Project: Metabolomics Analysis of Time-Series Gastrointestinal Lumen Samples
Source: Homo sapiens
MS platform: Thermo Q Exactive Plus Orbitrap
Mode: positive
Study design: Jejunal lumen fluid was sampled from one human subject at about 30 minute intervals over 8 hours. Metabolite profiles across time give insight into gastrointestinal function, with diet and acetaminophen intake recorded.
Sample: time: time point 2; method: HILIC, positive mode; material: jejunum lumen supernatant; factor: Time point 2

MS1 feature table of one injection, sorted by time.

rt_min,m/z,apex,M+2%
7.99,216.9234,2.2e5,-
7.99,116.1266,1.7e5,-
7.99,213.1243,4.1e5,-
7.99,324.1563,3.2e5,-
7.99,157.1340,2.8e5,-
7.99,212.2127,2.7e5,-
7.99,346.1982,1.9e5,-
7.99,184.8895,1.5e5,-
8.00,182.1657,2.0e6,-
8.00,100.1123,9.9e5,-
8.00,214.0336,6.0e5,-
8.00,354.1655,1.7e5,-
8.01,332.1824,5.6e5,-
8.01,644.3630,2.3e5,-
8.01,368.2302,1.5e5,-
8.02,145.1703,1.3e6,-
8.02,98.0967,5.4e5,-
8.02,260.1520,2.8e5,-
8.02,97.0763,2.6e5,-
8.02,417.2355,2.2e5,-
8.02,241.2280,1.6e5,-
8.02,86.0966,1.4e5,-
8.02,168.1581,1.3e5,-
8.03,115.1233,2.2e6,-
8.03,72.0810,1.9e6,-
8.03,210.1972,1.6e6,-
8.03,96.0810,5.9e5,-
8.03,331.1984,5.3e5,-
8.03,345.2140,2.4e5,-
8.03,261.1447,1.5e5,-
8.03,186.1971,1.4e5,-
8.03,141.1390,1.8e6,-
8.03,117.1389,9.5e5,-
8.03,134.1179,8.5e5,-
8.03,122.0815,2.1e5,-
8.03,320.1826,1.8e5,-
8.03,247.1297,1.7e5,-
8.04,184.1814,1.8e6,-
8.04,114.0917,1.4e6,-
8.04,187.1082,3.0e5,-
